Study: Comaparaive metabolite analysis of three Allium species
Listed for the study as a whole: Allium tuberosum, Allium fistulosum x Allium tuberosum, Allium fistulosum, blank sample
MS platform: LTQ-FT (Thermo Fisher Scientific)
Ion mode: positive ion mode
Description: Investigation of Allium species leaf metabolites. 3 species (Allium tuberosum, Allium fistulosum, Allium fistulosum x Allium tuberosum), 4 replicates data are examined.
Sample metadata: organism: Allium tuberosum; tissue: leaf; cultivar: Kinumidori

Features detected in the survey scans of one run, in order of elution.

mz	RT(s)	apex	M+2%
543.133	393	2.1e4	-
702.232	393	1.9e4	-
487.166	395	6.5e4	-
1198.413	395	5.5e4	-
1065.312	397	4.8e4	-
1225.333	397	3.4e4	-
1396.434	397	3.3e4	-
1053.813	397	3.1e4	-
1224.871	397	3.0e4	-
882.755	397	2.7e4	-
378.028	397	1.3e4	-
240.051	399	6.4e4	-
702.254	399	4.4e4	-
709.197	399	3.3e4	-
704.213	399	3.0e4	-
951.397	399	2.2e4	-
702.280	399	2.0e4	-
464.135	399	1.6e4	-
250.209	399	1.2e4	-
240.052	401	8.1e4	-
981.474	401	3.7e4	-
442.041	401	3.5e4	-
486.030	401	3.3e4	-
484.075	401	2.9e4	-
443.048	401	2.7e4	-
266.233	401	2.4e4	-
610.212	403	1.8e4	-
198.185	403	1.7e4	-
295.102	403	1.5e4	-
469.354	403	1.4e4	-
502.062	405	6.3e4	-
330.139	405	4.4e4	-
315.093	405	4.1e4	-
195.088	405	2.8e4	-
224.012	405	2.6e4	-
351.069	405	2.6e4	-
391.109	405	1.5e4	-
249.206	406	7.5e4	-
508.188	406	5.4e4	-
480.157	406	3.4e4	-
376.042	406	2.5e4	-
609.300	406	2.1e4	-
382.029	406	1.2e4	-
380.036	406	1.2e4	-
1118.722	408	2.4e4	-
311.977	408	2.3e4	-
522.203	408	2.1e4	-
554.176	408	1.8e4	-
242.087	409	6.1e4	-
265.972	409	4.2e4	-
306.998	409	4.0e4	-
377.041	409	3.8e4	-
540.612	409	3.3e4	-
391.284	409	2.6e4	-
538.148	409	1.8e4	-
324.207	409	1.7e4	-
539.145	409	1.4e4	-
376.031	409	1.3e4	-
612.168	409	1.3e4	-
1102.699	411	4.4e4	-
263.016	411	4.4e4	-
195.088	411	4.0e4	-
376.028	411	1.6e4	-
316.092	411	1.4e4	-
225.060	411	1.2e4	-
308.006	412	4.2e4	-
1146.752	412	1.8e4	-
382.043	414	5.2e4	-
537.149	414	4.9e4	-
270.118	414	4.3e4	-
582.207	414	2.2e4	-
241.074	414	2.1e4	-
378.039	414	2.1e4	-
340.008	414	1.4e4	-
308.000	414	1.3e4	-
294.264	415	3.3e4	-
810.433	415	2.1e4	-
250.209	415	1.4e4	-
389.112	417	6.7e4	-
349.033	417	4.1e4	-
611.287	417	2.9e4	-
290.967	417	2.2e4	-
810.375	417	1.9e4	-
610.295	417	1.6e4	-
434.169	417	1.5e4	-
309.998	417	1.4e4	-
811.919	419	3.1e4	-
426.033	419	1.8e4	-
266.232	420	1.6e4	-
198.185	420	1.6e4	-
332.119	422	1.3e4	-
810.935	426	4.0e4	-
1495.661	427	4.2e4	-
739.249	430	6.9e4	-
195.087	432	3.0e4	-
159.113	433	5.8e4	-
275.980	433	4.9e4	-
378.025	433	1.8e4	-
235.177	433	1.7e4	-
366.284	435	7.5e4	-
376.028	435	1.7e4	-
198.185	435	1.5e4	-
159.113	436	5.0e4	-
580.208	436	3.3e4	-
582.206	436	2.4e4	-
810.432	438	1.6e4	-
271.001	440	2.6e4	-
315.093	443	3.3e4	-
508.187	443	2.6e4	-
540.946	444	2.4e4	-
389.111	446	5.3e4	-
294.264	446	3.3e4	-
538.148	446	1.8e4	-
603.593	446	1.6e4	-
271.001	448	4.0e4	-
239.112	449	3.1e4	-
224.012	449	2.7e4	-
317.006	449	1.9e4	-
610.293	449	1.4e4	-
378.025	449	1.3e4	-
266.232	453	2.8e4	-
256.139	453	2.0e4	-
275.980	455	3.2e4	-
810.875	455	2.4e4	-
1119.722	455	1.6e4	-
236.184	456	2.2e4	-
603.258	456	2.1e4	-
229.975	456	1.2e4	-
271.001	458	4.4e4	-
427.053	458	4.0e4	-
266.232	458	3.8e4	-
241.074	458	1.8e4	-
249.208	458	1.2e4	-
480.157	460	4.1e4	-
379.038	460	3.6e4	-
256.139	460	2.9e4	-
1103.701	460	1.5e4	-
406.138	461	2.8e4	-
465.127	461	1.5e4	-
380.032	463	8.2e4	-
195.088	463	2.7e4	-
611.167	463	1.9e4	-
612.207	463	1.9e4	-
1118.720	464	2.6e4	-
610.210	464	1.8e4	-
469.353	464	1.7e4	-
224.185	464	1.4e4	-
609.290	466	4.8e4	-
609.258	466	3.6e4	-
239.112	466	2.6e4	-
318.962	466	1.2e4	-
611.286	468	2.8e4	-
294.264	468	2.8e4	-
481.156	468	1.6e4	-
222.061	471	2.8e4	-
540.612	471	2.6e4	-
380.033	472	7.1e4	-
182.985	472	1.4e4	-
249.206	474	5.3e4	-
497.058	474	1.7e4	-
198.185	474	1.5e4	-
224.012	475	2.4e4	-
195.088	477	2.8e4	-
391.108	477	1.4e4	-
376.042	478	2.1e4	-
224.186	478	1.4e4	-
178.053	480	5.2e4	-
912.427	482	1.6e4	-
222.061	483	5.4e4	-
246.061	483	1.9e4	-
345.985	483	1.9e4	-
223.045	485	3.3e4	-
628.194	485	1.4e4	-
317.990	485	1.2e4	-
382.080	487	7.2e4	-
249.206	487	5.3e4	-
294.264	487	3.3e4	-
810.433	487	1.9e4	-
242.990	487	1.5e4	-
465.127	487	1.5e4	-
178.053	488	6.6e4	-
341.006	488	5.6e4	-
223.046	488	3.0e4	-
434.001	490	2.7e4	-
239.112	490	1.9e4	-
198.185	490	1.4e4	-
391.967	490	1.2e4	-
321.962	491	1.9e4	-
246.061	491	1.9e4	-
222.061	493	5.0e4	-
416.158	493	1.8e4	-
363.996	496	5.2e4	-
275.980	496	3.3e4	-
223.045	499	2.9e4	-
239.112	499	1.6e4	-
195.088	501	3.0e4	-
318.962	501	1.2e4	-
178.053	503	2.3e4	-
391.284	503	2.2e4	-
249.206	506	5.1e4	-
